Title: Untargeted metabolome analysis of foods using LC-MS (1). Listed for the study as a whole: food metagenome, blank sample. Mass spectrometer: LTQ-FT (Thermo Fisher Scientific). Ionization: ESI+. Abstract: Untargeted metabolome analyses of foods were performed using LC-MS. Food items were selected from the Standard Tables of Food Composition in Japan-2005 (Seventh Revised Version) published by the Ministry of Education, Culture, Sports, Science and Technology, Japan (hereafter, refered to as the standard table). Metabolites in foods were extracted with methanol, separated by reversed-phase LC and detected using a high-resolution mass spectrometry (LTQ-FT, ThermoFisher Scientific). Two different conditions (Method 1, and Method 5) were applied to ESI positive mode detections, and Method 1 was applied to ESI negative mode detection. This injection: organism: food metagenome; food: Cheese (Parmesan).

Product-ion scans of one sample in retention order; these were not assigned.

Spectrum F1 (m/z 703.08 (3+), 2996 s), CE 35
[1997.80, 12]
[1997.10, 4]
[1994.54, 3]
[1991.76, 2]
[1983.58, 6]
[1982.65, 2]
[1981.24, 24]
[1975.44, 6]
[1972.27, 3]
[1969.26, 2]
[1968.31, 2]
[1965.31, 7]
[1953.30, 3]
[1946.71, 20]
[1942.10, 5]
[1912.90, 2]
[1905.07, 2]
[1903.67, 3]
[1852.65, 3]
[1850.22, 2]
[996.48, 4]
[995.57, 65]
[956.62, 2]
[939.98, 4]
[939.06, 100]
[882.78, 3]
[834.03, 24]
[683.61, 4]
[664.66, 3]
[664.04, 92]
[654.71, 5]
[626.36, 10]
[588.79, 5]
[576.35, 4]
[547.98, 3]
[441.47, 2]

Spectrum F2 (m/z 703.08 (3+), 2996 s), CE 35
[1999.32, 13]
[1994.73, 6]
[1990.87, 3]
[1989.75, 4]
[1987.00, 3]
[1985.32, 2]
[1983.59, 3]
[1981.85, 4]
[1967.86, 8]
[1962.44, 4]
[1957.79, 3]
[1952.77, 2]
[1950.81, 4]
[1949.84, 3]
[1939.66, 3]
[996.85, 4]
[995.82, 51]
[939.75, 41]
[939.11, 59]
[834.24, 16]
[683.47, 3]
[665.62, 4]
[664.25, 100]
[655.04, 5]
[626.51, 16]
[588.84, 3]
[576.67, 3]
[441.38, 3]

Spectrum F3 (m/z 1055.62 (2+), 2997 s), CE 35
[1991.99, 13]
[1967.78, 10]
[1947.17, 12]
[1936.89, 12]
[1669.05, 18]
[1668.02, 34]
[1667.17, 16]
[1463.00, 25]
[1461.99, 42]
[1461.09, 21]
[1366.87, 21]
[1265.88, 18]
[1264.96, 13]
[1210.64, 13]
[1209.63, 9]
[1153.76, 20]
[1152.82, 47]
[1151.75, 31]
[1096.83, 9]
[1095.78, 22]
[1094.75, 15]
[1014.56, 17]
[1013.47, 11]
[996.75, 81]
[996.05, 76]
[987.79, 9]
[957.54, 30]
[956.50, 24]
[941.79, 32]
[939.94, 100]
[939.15, 14]
[899.74, 14]
[898.66, 17]
[843.52, 9]
[743.47, 8]
[647.35, 8]

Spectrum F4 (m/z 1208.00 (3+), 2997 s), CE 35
[1989.10, 11]
[1986.38, 22]
[1984.07, 8]
[1977.89, 31]
[1967.58, 10]
[1965.41, 22]
[1961.12, 11]
[1948.51, 11]
[1944.90, 19]
[1896.04, 9]
[1865.13, 8]
[1855.62, 8]
[1641.32, 97]
[1619.06, 10]
[1519.15, 19]
[1491.13, 35]
[1490.49, 60]
[1413.21, 12]
[1412.47, 55]
[1363.11, 12]
[1361.93, 36]
[1314.39, 59]
[1285.93, 100]
[1229.32, 16]
[1165.71, 22]
[1164.47, 48]
[1155.42, 9]
[1151.55, 14]
[1131.25, 95]
[1094.50, 14]
[1066.66, 17]
[1052.72, 51]
[1002.75, 17]
[995.72, 25]
[921.23, 10]
[799.64, 19]

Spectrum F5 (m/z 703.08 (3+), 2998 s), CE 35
[1999.24, 4]
[1997.65, 32]
[1994.62, 2]
[1990.55, 4]
[1985.61, 2]
[1984.54, 6]
[1983.52, 5]
[1982.90, 4]
[1980.09, 22]
[1976.60, 6]
[1975.87, 7]
[1969.64, 4]
[1952.84, 3]
[1946.01, 2]
[1939.96, 7]
[1933.00, 8]
[1926.74, 4]
[1925.65, 3]
[1916.74, 4]
[1912.81, 12]
[1905.27, 2]
[1898.59, 3]
[1870.35, 3]
[1857.79, 4]
[996.18, 3]
[995.55, 59]
[939.99, 3]
[939.05, 95]
[834.05, 26]
[683.47, 3]
[665.01, 3]
[664.00, 100]
[654.67, 6]
[626.35, 15]
[576.40, 2]
[441.34, 4]

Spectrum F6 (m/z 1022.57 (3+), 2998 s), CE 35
[1997.38, 16]
[1995.02, 13]
[1993.41, 19]
[1985.05, 6]
[1981.22, 28]
[1974.21, 20]
[1973.27, 10]
[1972.09, 7]
[1605.86, 11]
[1461.97, 7]
[1460.96, 14]
[1418.64, 34]
[1314.37, 6]
[1313.58, 100]
[1264.90, 7]
[1185.72, 9]
[1162.98, 69]
[1152.82, 14]
[1151.73, 29]
[1095.87, 8]
[1094.81, 18]
[1084.74, 41]
[987.15, 24]
[986.51, 34]
[983.83, 47]
[977.96, 10]
[959.18, 7]
[958.24, 77]
[946.13, 38]
[902.05, 8]
[901.43, 8]
[898.64, 20]
[803.57, 26]
[742.37, 12]
[739.12, 6]
[730.89, 11]

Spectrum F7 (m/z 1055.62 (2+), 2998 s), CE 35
[1996.21, 7]
[1993.10, 10]
[1961.32, 7]
[1960.44, 9]
[1946.70, 9]
[1937.13, 13]
[1875.52, 12]
[1669.00, 21]
[1667.94, 19]
[1667.10, 7]
[1463.05, 23]
[1461.98, 36]
[1460.98, 13]
[1367.88, 7]
[1367.02, 12]
[1366.06, 8]
[1265.84, 13]
[1210.58, 10]
[1153.78, 15]
[1152.81, 36]
[1151.80, 22]
[1095.79, 18]
[1094.79, 10]
[1014.46, 13]
[1013.58, 7]
[997.22, 11]
[996.37, 100]
[958.55, 8]
[957.57, 20]
[956.53, 18]
[941.90, 18]
[940.78, 17]
[939.82, 88]
[899.68, 13]
[898.62, 13]
[647.44, 9]

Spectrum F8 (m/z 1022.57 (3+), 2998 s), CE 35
[1991.18, 19]
[1990.50, 20]
[1989.00, 13]
[1985.24, 95]
[1977.74, 11]
[1974.29, 13]
[1973.53, 22]
[1969.85, 15]
[1966.79, 16]
[1965.80, 12]
[1955.37, 17]
[1931.97, 28]
[1878.43, 31]
[1605.91, 19]
[1461.00, 20]
[1418.39, 54]
[1313.45, 100]
[1191.30, 11]
[1185.74, 14]
[1162.71, 63]
[1151.75, 45]
[1094.75, 26]
[1085.23, 12]
[1084.52, 48]
[986.58, 57]
[983.58, 53]
[977.74, 18]
[958.17, 82]
[945.89, 45]
[944.05, 13]
[940.99, 12]
[901.41, 17]
[898.64, 21]
[803.65, 29]
[742.40, 18]
[731.05, 12]

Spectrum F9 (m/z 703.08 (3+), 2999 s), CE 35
[1998.54, 5]
[1995.44, 3]
[1981.86, 24]
[1973.97, 4]
[1956.79, 4]
[1950.54, 2]
[1949.77, 8]
[1932.54, 4]
[1885.01, 5]
[1844.36, 2]
[996.17, 27]
[995.56, 30]
[941.01, 2]
[939.33, 91]
[834.21, 16]
[683.69, 4]
[666.47, 2]
[665.71, 2]
[664.25, 100]
[655.20, 2]
[626.49, 10]
[441.32, 3]

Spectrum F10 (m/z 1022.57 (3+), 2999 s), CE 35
[1992.90, 14]
[1991.73, 19]
[1990.54, 12]
[1989.54, 10]
[1988.61, 9]
[1973.33, 9]
[1968.01, 8]
[1958.07, 22]
[1945.24, 30]
[1940.28, 9]
[1916.25, 10]
[1605.94, 16]
[1462.12, 9]
[1461.00, 17]
[1418.75, 34]
[1314.43, 11]
[1313.58, 100]
[1264.85, 9]
[1191.51, 10]
[1163.04, 87]
[1152.75, 12]
[1151.75, 30]
[1094.81, 23]
[1084.77, 51]
[987.58, 8]
[986.69, 60]
[983.76, 57]
[977.66, 8]
[958.25, 69]
[946.18, 39]
[902.08, 8]
[898.65, 16]
[876.05, 9]
[803.75, 27]
[742.44, 14]
[731.31, 20]

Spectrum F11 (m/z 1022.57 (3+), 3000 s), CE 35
[1998.50, 40]
[1995.31, 8]
[1992.08, 17]
[1988.53, 13]
[1984.98, 16]
[1982.52, 8]
[1978.47, 67]
[1974.41, 40]
[1972.59, 12]
[1963.26, 19]
[1961.67, 10]
[1956.93, 14]
[1942.95, 12]
[1911.61, 8]
[1605.78, 10]
[1460.88, 15]
[1418.99, 11]
[1418.35, 23]
[1313.46, 100]
[1191.37, 11]
[1185.72, 8]
[1163.41, 16]
[1162.77, 50]
[1151.80, 32]
[1094.74, 19]
[1084.76, 33]
[986.77, 43]
[983.68, 39]
[958.64, 18]
[957.98, 50]
[946.07, 29]
[901.56, 11]
[898.73, 14]
[803.47, 23]
[742.39, 14]
[730.95, 16]

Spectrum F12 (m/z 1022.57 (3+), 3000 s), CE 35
[1992.31, 12]
[1979.19, 8]
[1948.51, 35]
[1607.02, 7]
[1605.94, 14]
[1462.00, 12]
[1461.03, 20]
[1419.37, 19]
[1418.67, 39]
[1314.36, 38]
[1313.63, 100]
[1191.85, 8]
[1191.11, 11]
[1163.83, 16]
[1163.09, 73]
[1152.80, 22]
[1151.77, 36]
[1095.84, 13]
[1094.79, 28]
[1085.46, 28]
[1084.78, 48]
[987.15, 56]
[986.53, 36]
[983.92, 70]
[977.81, 7]
[958.70, 76]
[958.01, 42]
[949.35, 9]
[946.24, 48]
[901.70, 16]
[898.63, 18]
[804.11, 9]
[803.46, 16]
[742.40, 12]
[731.73, 9]
[731.06, 12]

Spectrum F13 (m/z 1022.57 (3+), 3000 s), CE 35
[1999.65, 15]
[1998.64, 21]
[1997.14, 21]
[1994.67, 16]
[1991.88, 33]
[1990.70, 11]
[1989.53, 10]
[1988.69, 10]
[1986.36, 15]
[1985.56, 20]
[1984.53, 6]
[1981.55, 8]
[1980.24, 5]
[1977.85, 23]
[1976.75, 5]
[1974.32, 8]
[1971.84, 48]
[1969.87, 23]
[1968.12, 15]
[1966.40, 100]
[1957.71, 5]
[1950.05, 82]
[1949.30, 6]
[1946.98, 6]
[1944.63, 13]
[1943.03, 6]
[1941.96, 6]
[1932.39, 8]
[1923.94, 7]
[1911.32, 5]
[1893.15, 7]
[1886.26, 39]
[1880.71, 8]
[1805.45, 7]
[1786.64, 15]
[986.76, 6]

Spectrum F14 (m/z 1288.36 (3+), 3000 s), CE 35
[1999.88, 5]
[1998.44, 38]
[1996.29, 6]
[1993.77, 84]
[1991.85, 13]
[1991.16, 15]
[1989.69, 6]
[1987.46, 43]
[1985.90, 10]
[1985.03, 33]
[1983.37, 16]
[1981.40, 33]
[1979.58, 10]
[1978.35, 46]
[1975.41, 5]
[1972.51, 100]
[1968.89, 6]
[1967.18, 18]
[1965.31, 8]
[1964.28, 17]
[1961.61, 5]
[1960.23, 7]
[1958.55, 18]
[1954.72, 26]
[1948.54, 28]
[1941.97, 31]
[1923.14, 8]
[1919.44, 37]
[1916.59, 5]
[1915.59, 5]
[1914.62, 18]
[1905.67, 7]
[1899.25, 23]
[1888.71, 9]
[1870.60, 11]
[1033.10, 5]

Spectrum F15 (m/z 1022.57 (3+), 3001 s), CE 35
[1999.82, 9]
[1997.48, 47]
[1991.24, 7]
[1990.37, 11]
[1982.99, 20]
[1964.42, 23]
[1926.85, 11]
[1857.41, 7]
[1605.94, 20]
[1462.04, 8]
[1460.97, 26]
[1418.53, 59]
[1313.86, 58]
[1313.26, 100]
[1264.71, 7]
[1191.13, 7]
[1185.75, 14]
[1162.90, 93]
[1151.83, 44]
[1094.71, 26]
[1084.72, 49]
[986.64, 78]
[983.68, 69]
[977.87, 13]
[958.14, 99]
[949.25, 9]
[945.98, 44]
[921.67, 8]
[901.63, 21]
[898.69, 22]
[892.50, 7]
[803.51, 31]
[795.68, 11]
[742.50, 21]
[731.00, 14]
[633.00, 9]

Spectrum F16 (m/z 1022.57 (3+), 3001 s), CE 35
[1996.40, 7]
[1994.16, 10]
[1970.55, 14]
[1969.75, 10]
[1966.27, 9]
[1944.01, 6]
[1908.46, 8]
[1606.84, 6]
[1605.76, 6]
[1461.95, 9]
[1460.95, 12]
[1419.03, 25]
[1418.32, 13]
[1313.69, 100]
[1191.44, 11]
[1185.74, 6]
[1163.31, 43]
[1162.68, 19]
[1152.83, 11]
[1151.77, 28]
[1095.85, 6]
[1094.78, 22]
[1084.77, 40]
[986.81, 53]
[983.81, 54]
[977.86, 7]
[974.52, 6]
[959.28, 10]
[958.23, 68]
[946.16, 35]
[901.71, 16]
[898.69, 18]
[892.55, 7]
[803.69, 25]
[742.47, 10]
[731.26, 12]

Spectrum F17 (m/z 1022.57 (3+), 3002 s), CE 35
[1999.59, 11]
[1997.16, 39]
[1957.84, 9]
[1947.18, 10]
[1606.93, 8]
[1461.97, 11]
[1460.84, 14]
[1419.39, 23]
[1418.69, 47]
[1314.43, 29]
[1313.71, 100]
[1191.52, 11]
[1163.36, 68]
[1162.76, 26]
[1152.78, 21]
[1151.76, 30]
[1095.77, 14]
[1094.72, 23]
[1085.67, 14]
[1084.86, 50]
[987.63, 10]
[986.85, 69]
[984.73, 10]
[983.91, 73]
[978.03, 18]
[958.68, 69]
[958.05, 35]
[946.25, 57]
[902.04, 15]
[901.31, 16]
[898.69, 17]
[804.09, 18]
[803.37, 16]
[795.93, 9]
[742.54, 16]
[731.17, 17]

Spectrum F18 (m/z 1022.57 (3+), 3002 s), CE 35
[1998.34, 6]
[1997.36, 23]
[1996.24, 27]
[1993.57, 17]
[1992.04, 4]
[1986.59, 100]
[1983.32, 4]
[1981.78, 4]
[1980.69, 11]
[1977.38, 9]
[1975.56, 4]
[1974.78, 31]
[1972.84, 6]
[1971.90, 3]
[1970.15, 7]
[1967.84, 33]
[1965.27, 18]
[1964.61, 5]
[1959.38, 9]
[1958.76, 12]
[1952.90, 6]
[1951.69, 7]
[1950.37, 17]
[1947.13, 4]
[1942.65, 19]
[1940.61, 12]
[1935.93, 32]
[1935.25, 4]
[1920.64, 4]
[1908.52, 4]
[1858.41, 8]
[1818.04, 4]
[1313.40, 6]
[1162.69, 7]
[1151.87, 4]
[958.14, 6]

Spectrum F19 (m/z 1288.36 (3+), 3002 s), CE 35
[1999.45, 58]
[1998.30, 24]
[1997.59, 49]
[1993.75, 54]
[1993.00, 50]
[1991.90, 30]
[1990.91, 8]
[1989.35, 15]
[1987.43, 62]
[1985.26, 37]
[1984.31, 17]
[1981.77, 13]
[1980.69, 39]
[1978.38, 14]
[1972.07, 9]
[1967.80, 11]
[1966.70, 16]
[1965.73, 8]
[1964.66, 10]
[1959.12, 17]
[1956.14, 100]
[1952.43, 48]
[1945.56, 6]
[1942.81, 9]
[1932.46, 6]
[1929.86, 8]
[1925.02, 7]
[1902.65, 20]
[1899.47, 19]
[1885.07, 18]
[1884.29, 9]
[1862.73, 13]
[1858.53, 6]
[1856.66, 8]
[1819.90, 7]
[1403.92, 7]

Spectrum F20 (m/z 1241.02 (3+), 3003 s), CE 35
[1999.69, 19]
[1993.15, 28]
[1987.07, 8]
[1982.01, 9]
[1981.27, 9]
[1977.84, 22]
[1962.05, 14]
[1957.35, 12]
[1943.57, 8]
[1933.81, 10]
[1926.42, 17]
[1641.47, 65]
[1640.86, 34]
[1589.96, 11]
[1519.56, 13]
[1490.66, 74]
[1461.97, 14]
[1460.95, 33]
[1412.46, 63]
[1314.44, 65]
[1286.29, 28]
[1285.65, 54]
[1264.80, 15]
[1220.41, 12]
[1202.27, 55]
[1184.58, 25]
[1164.62, 54]
[1152.79, 14]
[1151.70, 43]
[1131.34, 100]
[1094.71, 28]
[1066.70, 24]
[1002.60, 9]
[920.96, 9]
[898.74, 19]
[731.01, 9]

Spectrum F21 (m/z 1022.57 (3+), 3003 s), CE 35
[1998.94, 18]
[1994.82, 19]
[1992.93, 12]
[1987.66, 19]
[1985.92, 17]
[1975.71, 19]
[1973.58, 12]
[1971.40, 15]
[1955.18, 21]
[1939.21, 11]
[1462.03, 13]
[1460.90, 13]
[1419.36, 24]
[1418.69, 32]
[1313.97, 100]
[1313.29, 26]
[1191.48, 14]
[1163.84, 21]
[1163.14, 68]
[1152.84, 22]
[1151.79, 34]
[1095.78, 14]
[1094.82, 23]
[1084.89, 54]
[987.59, 16]
[986.81, 60]
[983.92, 68]
[977.82, 11]
[959.07, 21]
[958.30, 81]
[946.30, 50]
[901.86, 17]
[898.70, 19]
[803.81, 36]
[742.37, 17]
[730.94, 12]

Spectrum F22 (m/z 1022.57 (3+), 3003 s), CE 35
[1998.90, 21]
[1996.88, 40]
[1994.30, 66]
[1993.48, 4]
[1991.69, 4]
[1987.56, 6]
[1986.85, 26]
[1983.65, 12]
[1979.87, 4]
[1977.72, 5]
[1974.53, 4]
[1973.32, 18]
[1970.38, 30]
[1968.94, 4]
[1966.97, 8]
[1965.23, 4]
[1963.14, 4]
[1954.56, 4]
[1953.80, 39]
[1952.66, 14]
[1951.84, 18]
[1949.99, 5]
[1946.45, 6]
[1945.24, 44]
[1944.62, 6]
[1943.32, 6]
[1940.09, 5]
[1932.03, 4]
[1920.31, 6]
[1916.20, 11]
[1896.31, 28]
[1890.28, 100]
[1882.54, 4]
[1876.99, 6]
[1871.99, 3]
[1418.38, 3]

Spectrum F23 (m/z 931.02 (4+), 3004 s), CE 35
[1997.87, 5]
[1990.47, 21]
[1985.55, 15]
[1981.93, 5]
[1972.36, 6]
[1968.92, 17]
[1966.51, 15]
[1964.48, 5]
[1960.50, 10]
[1953.47, 6]
[1949.65, 4]
[1938.83, 24]
[1933.02, 10]
[1917.18, 6]
[1880.68, 5]
[1314.44, 15]
[1285.82, 15]
[1229.36, 19]
[1202.22, 9]
[1164.53, 64]
[1151.81, 5]
[1131.30, 13]
[1107.75, 8]
[1094.62, 22]
[1002.65, 8]
[994.41, 6]
[993.77, 7]
[903.26, 4]
[901.89, 100]
[876.65, 6]
[873.52, 7]
[859.64, 5]
[857.52, 5]
[819.87, 7]
[742.36, 4]
[547.92, 7]

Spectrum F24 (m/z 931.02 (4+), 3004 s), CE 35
[1998.57, 2]
[1995.99, 3]
[1994.92, 21]
[1994.14, 3]
[1993.19, 6]
[1990.11, 100]
[1987.15, 5]
[1986.15, 21]
[1985.30, 8]
[1983.20, 5]
[1982.44, 3]
[1981.46, 3]
[1980.25, 3]
[1974.66, 5]
[1972.02, 4]
[1970.57, 5]
[1963.76, 3]
[1961.37, 4]
[1960.22, 10]
[1954.49, 3]
[1952.92, 3]
[1949.52, 3]
[1948.62, 3]
[1946.04, 10]
[1945.40, 5]
[1943.31, 31]
[1940.79, 30]
[1935.63, 5]
[1904.19, 5]
[1901.65, 3]
[1890.19, 6]
[1887.63, 15]
[1885.59, 6]
[1793.26, 3]
[1164.47, 4]
[901.90, 3]

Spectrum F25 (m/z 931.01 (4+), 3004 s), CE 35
[1998.05, 10]
[1995.50, 35]
[1983.17, 21]
[1980.80, 8]
[1978.10, 12]
[1976.92, 38]
[1974.10, 14]
[1957.87, 52]
[1956.54, 10]
[1952.83, 13]
[1949.41, 7]
[1939.52, 9]
[1931.25, 7]
[1910.27, 16]
[1905.78, 11]
[1314.47, 15]
[1285.85, 13]
[1229.45, 13]
[1202.05, 9]
[1164.46, 57]
[1131.30, 14]
[1094.61, 45]
[1066.60, 7]
[1002.75, 11]
[994.12, 14]
[902.99, 5]
[901.89, 100]
[894.93, 5]
[876.59, 11]
[873.62, 5]
[864.46, 7]
[858.80, 5]
[857.62, 8]
[845.37, 5]
[795.55, 4]
[742.44, 5]

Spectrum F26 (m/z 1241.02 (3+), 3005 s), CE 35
[1999.18, 9]
[1992.85, 51]
[1969.00, 13]
[1963.84, 8]
[1940.44, 13]
[1939.47, 14]
[1930.01, 7]
[1841.13, 7]
[1642.10, 9]
[1641.26, 100]
[1590.12, 9]
[1519.36, 17]
[1490.63, 88]
[1461.92, 14]
[1461.02, 41]
[1412.45, 56]
[1314.37, 51]
[1285.90, 99]
[1277.12, 9]
[1264.84, 11]
[1220.64, 7]
[1203.52, 7]
[1202.18, 64]
[1184.57, 26]
[1164.55, 58]
[1152.79, 14]
[1151.74, 50]
[1131.71, 38]
[1131.10, 65]
[1094.70, 32]
[1066.90, 16]
[1002.73, 18]
[921.70, 8]
[920.99, 8]
[898.66, 18]
[742.49, 7]

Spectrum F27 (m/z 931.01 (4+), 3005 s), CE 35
[1999.15, 45]
[1997.15, 24]
[1994.83, 29]
[1993.62, 15]
[1992.35, 9]
[1990.68, 29]
[1989.67, 11]
[1988.53, 54]
[1987.76, 100]
[1985.05, 10]
[1983.29, 20]
[1978.79, 10]
[1975.88, 13]
[1967.57, 44]
[1966.14, 11]
[1964.61, 11]
[1962.00, 10]
[1959.54, 17]
[1958.25, 31]
[1957.38, 29]
[1956.76, 8]
[1951.30, 19]
[1950.04, 16]
[1946.16, 27]
[1943.00, 26]
[1941.97, 73]
[1926.39, 8]
[1916.73, 10]
[1914.93, 13]
[1912.51, 10]
[1896.42, 9]
[1885.76, 24]
[1880.41, 22]
[1845.12, 9]
[1164.64, 13]
[901.92, 25]

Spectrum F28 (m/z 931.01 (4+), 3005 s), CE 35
[1997.25, 5]
[1992.54, 4]
[1989.33, 18]
[1986.66, 4]
[1984.59, 12]
[1982.90, 6]
[1975.04, 4]
[1971.26, 7]
[1969.45, 15]
[1942.01, 4]
[1938.34, 4]
[1918.80, 8]
[1846.43, 4]
[1791.63, 4]
[1314.52, 17]
[1286.30, 6]
[1285.67, 6]
[1229.32, 11]
[1202.26, 12]
[1164.61, 67]
[1151.77, 6]
[1131.68, 13]
[1130.97, 7]
[1094.62, 36]
[1066.82, 11]
[1002.51, 5]
[994.71, 5]
[994.05, 14]
[902.91, 4]
[901.93, 100]
[876.78, 18]
[873.50, 9]
[864.65, 7]
[859.31, 6]
[857.66, 15]
[845.52, 4]

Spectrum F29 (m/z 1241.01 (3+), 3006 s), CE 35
[1991.26, 18]
[1989.65, 24]
[1986.33, 100]
[1984.74, 87]
[1977.97, 9]
[1965.18, 8]
[1952.04, 9]
[1938.33, 9]
[1925.52, 12]
[1883.03, 8]
[1879.18, 9]
[1839.80, 13]
[1641.03, 78]
[1590.00, 13]
[1519.04, 16]
[1490.51, 65]
[1460.92, 43]
[1412.23, 43]
[1314.27, 43]
[1285.74, 78]
[1264.84, 18]
[1220.43, 15]
[1202.07, 46]
[1184.31, 24]
[1164.31, 43]
[1151.78, 43]
[1131.14, 84]
[1094.62, 25]
[1066.49, 24]
[1046.01, 8]
[1034.71, 7]
[1002.74, 14]
[921.06, 9]
[898.74, 21]
[864.61, 7]
[742.31, 7]

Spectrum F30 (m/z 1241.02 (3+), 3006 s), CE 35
[1997.57, 83]
[1995.13, 16]
[1990.59, 17]
[1988.97, 18]
[1986.24, 37]
[1972.05, 22]
[1969.02, 100]
[1968.02, 15]
[1957.86, 72]
[1948.14, 14]
[1926.41, 17]
[1920.06, 16]
[1910.68, 44]
[1900.94, 14]
[1829.85, 26]
[1641.69, 58]
[1640.97, 65]
[1519.17, 35]
[1490.60, 78]
[1461.95, 15]
[1460.93, 43]
[1412.52, 76]
[1314.45, 56]
[1285.96, 84]
[1264.93, 15]
[1202.23, 65]
[1184.77, 30]
[1164.48, 68]
[1151.83, 52]
[1131.23, 86]
[1094.69, 38]
[1067.17, 15]
[1066.54, 23]
[1002.65, 17]
[921.35, 17]
[898.67, 22]

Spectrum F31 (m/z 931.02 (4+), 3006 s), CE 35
[1999.36, 8]
[1998.24, 5]
[1997.09, 24]
[1994.23, 4]
[1991.49, 6]
[1990.58, 24]
[1989.29, 10]
[1987.80, 15]
[1983.78, 6]
[1982.63, 7]
[1977.73, 4]
[1971.09, 13]
[1967.77, 5]
[1951.62, 14]
[1950.64, 14]
[1948.83, 7]
[1936.56, 7]
[1900.19, 5]
[1864.97, 7]
[1815.95, 6]
[1314.36, 21]
[1285.97, 14]
[1229.08, 11]
[1202.27, 4]
[1164.49, 65]
[1131.26, 13]
[1094.49, 50]
[1066.48, 10]
[1002.80, 6]
[993.99, 19]
[901.88, 100]
[876.59, 9]
[873.72, 5]
[859.52, 8]
[857.59, 13]
[742.50, 6]

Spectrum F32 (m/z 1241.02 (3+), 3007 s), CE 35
[1998.55, 9]
[1993.17, 67]
[1987.45, 15]
[1981.28, 13]
[1977.95, 11]
[1973.70, 36]
[1968.24, 19]
[1955.79, 11]
[1949.73, 18]
[1942.05, 10]
[1933.61, 13]
[1870.87, 9]
[1841.58, 11]
[1840.97, 11]
[1770.55, 12]
[1641.10, 100]
[1590.01, 11]
[1518.92, 19]
[1490.56, 82]
[1460.94, 48]
[1412.23, 49]
[1314.22, 40]
[1285.72, 81]
[1264.84, 19]
[1202.03, 52]
[1184.44, 28]
[1164.38, 41]
[1151.80, 49]
[1131.15, 95]
[1094.94, 14]
[1094.32, 19]
[1066.46, 20]
[1034.73, 9]
[1002.55, 18]
[921.11, 12]
[898.74, 22]

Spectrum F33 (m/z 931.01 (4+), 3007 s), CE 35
[1998.18, 4]
[1997.35, 5]
[1996.28, 14]
[1995.14, 3]
[1993.16, 4]
[1992.07, 9]
[1990.14, 10]
[1989.38, 2]
[1986.01, 8]
[1983.99, 4]
[1982.99, 16]
[1978.04, 13]
[1976.43, 9]
[1973.81, 6]
[1972.69, 2]
[1971.84, 13]
[1970.79, 23]
[1969.61, 100]
[1966.46, 8]
[1954.02, 3]
[1949.41, 4]
[1948.09, 8]
[1945.85, 2]
[1916.93, 8]
[1915.18, 3]
[1903.82, 5]
[1900.75, 4]
[1891.15, 2]
[1881.94, 4]
[1863.93, 6]
[1837.43, 5]
[1827.66, 3]
[1793.80, 8]
[1164.60, 5]
[1094.59, 4]
[901.90, 13]

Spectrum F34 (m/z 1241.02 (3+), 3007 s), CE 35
[1998.36, 25]
[1996.30, 12]
[1992.90, 24]
[1987.18, 18]
[1975.47, 12]
[1971.06, 14]
[1965.99, 13]
[1923.85, 21]
[1884.64, 14]
[1641.99, 30]
[1641.30, 72]
[1519.50, 12]
[1491.50, 19]
[1490.68, 62]
[1461.96, 18]
[1460.86, 29]
[1412.57, 47]
[1315.18, 16]
[1314.41, 53]
[1286.81, 15]
[1285.95, 73]
[1264.81, 14]
[1220.87, 14]
[1202.33, 49]
[1184.51, 23]
[1164.65, 43]
[1152.76, 19]
[1151.77, 36]
[1132.13, 21]
[1131.36, 100]
[1095.76, 14]
[1094.72, 30]
[1067.31, 15]
[1066.66, 17]
[1002.70, 12]
[898.73, 15]

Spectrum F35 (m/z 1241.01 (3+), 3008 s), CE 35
[1994.81, 100]
[1990.70, 11]
[1989.91, 13]
[1985.34, 17]
[1984.46, 21]
[1977.92, 16]
[1975.18, 11]
[1974.42, 5]
[1973.38, 10]
[1972.39, 8]
[1939.09, 14]
[1922.12, 5]
[1902.06, 13]
[1897.58, 6]
[1863.39, 5]
[1641.55, 13]
[1640.95, 37]
[1589.97, 6]
[1519.13, 11]
[1490.55, 38]
[1460.96, 26]
[1412.26, 30]
[1314.27, 30]
[1285.75, 42]
[1264.82, 5]
[1202.10, 35]
[1184.38, 16]
[1164.60, 24]
[1151.78, 24]
[1131.17, 53]
[1122.29, 6]
[1094.63, 20]
[1066.47, 10]
[1002.56, 9]
[898.59, 10]
[742.42, 5]

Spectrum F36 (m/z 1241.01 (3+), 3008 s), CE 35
[1998.80, 17]
[1994.46, 23]
[1993.50, 9]
[1991.90, 33]
[1989.28, 12]
[1982.95, 13]
[1980.89, 11]
[1954.94, 16]
[1642.05, 24]
[1641.37, 100]
[1589.99, 13]
[1519.32, 21]
[1491.49, 16]
[1490.74, 72]
[1461.93, 30]
[1460.96, 35]
[1412.72, 80]
[1315.30, 11]
[1314.50, 56]
[1286.78, 23]
[1285.93, 98]
[1265.02, 14]
[1220.60, 18]
[1202.38, 71]
[1184.79, 29]
[1165.09, 28]
[1164.48, 28]
[1152.80, 23]
[1151.76, 42]
[1131.83, 90]
[1131.12, 59]
[1094.84, 27]
[1066.95, 25]
[1002.75, 14]
[921.41, 14]
[898.68, 24]

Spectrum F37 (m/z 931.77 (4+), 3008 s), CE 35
[1995.44, 9]
[1988.41, 3]
[1984.16, 3]
[1982.94, 3]
[1973.71, 4]
[1960.65, 4]
[1937.70, 3]
[1916.15, 3]
[1844.21, 4]
[1412.22, 3]
[1314.46, 13]
[1285.91, 10]
[1230.24, 3]
[1229.33, 13]
[1202.13, 6]
[1164.59, 64]
[1151.79, 3]
[1131.74, 6]
[1131.07, 14]
[1095.75, 3]
[1094.60, 32]
[1067.19, 4]
[1066.56, 4]
[1002.62, 6]
[994.16, 15]
[903.00, 4]
[901.95, 100]
[898.55, 3]
[876.68, 16]
[873.44, 6]
[864.70, 5]
[859.47, 4]
[857.68, 10]
[819.91, 5]
[742.55, 4]
[730.98, 3]

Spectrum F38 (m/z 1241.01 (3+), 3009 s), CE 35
[1961.84, 24]
[1958.15, 17]
[1938.06, 13]
[1642.24, 72]
[1641.40, 76]
[1589.92, 10]
[1519.97, 12]
[1519.14, 23]
[1491.53, 52]
[1490.73, 63]
[1462.94, 12]
[1462.03, 33]
[1460.91, 36]
[1412.91, 81]
[1412.14, 10]
[1315.36, 37]
[1314.70, 41]
[1314.09, 13]
[1286.83, 36]
[1286.07, 92]
[1265.90, 12]
[1264.75, 17]
[1221.00, 10]
[1202.66, 95]
[1184.91, 33]
[1164.89, 74]
[1152.83, 30]
[1151.81, 46]
[1132.18, 59]
[1131.45, 100]
[1095.72, 13]
[1094.76, 32]
[1066.93, 47]
[1002.78, 13]
[921.46, 18]
[898.70, 21]

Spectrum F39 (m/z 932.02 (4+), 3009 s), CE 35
[1993.53, 6]
[1982.68, 5]
[1978.21, 4]
[1972.37, 5]
[1953.86, 2]
[1951.01, 3]
[1927.89, 3]
[1925.65, 4]
[1849.07, 5]
[1413.14, 2]
[1315.34, 4]
[1314.47, 11]
[1286.77, 3]
[1285.94, 8]
[1229.37, 15]
[1202.45, 11]
[1164.77, 63]
[1151.80, 8]
[1131.61, 17]
[1108.01, 3]
[1094.86, 20]
[1094.21, 10]
[1066.76, 9]
[1002.88, 4]
[994.24, 12]
[942.12, 4]
[903.19, 3]
[902.08, 100]
[895.22, 4]
[876.80, 9]
[873.77, 8]
[859.49, 6]
[857.74, 10]
[787.01, 3]
[742.32, 4]
[547.82, 3]

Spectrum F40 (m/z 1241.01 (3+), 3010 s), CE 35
[1987.10, 15]
[1943.61, 11]
[1746.61, 8]
[1641.82, 53]
[1641.17, 60]
[1591.03, 10]
[1589.95, 10]
[1519.23, 27]
[1491.34, 31]
[1490.68, 74]
[1461.98, 18]
[1460.99, 45]
[1412.91, 48]
[1412.28, 28]
[1315.30, 9]
[1314.54, 62]
[1286.75, 21]
[1285.87, 97]
[1264.79, 11]
[1229.27, 10]
[1220.52, 10]
[1202.31, 58]
[1184.71, 33]
[1164.70, 60]
[1158.96, 9]
[1152.85, 17]
[1151.78, 44]
[1132.19, 23]
[1131.42, 100]
[1095.80, 10]
[1094.79, 30]
[1066.83, 23]
[1002.74, 11]
[921.31, 19]
[898.68, 16]
[742.51, 11]
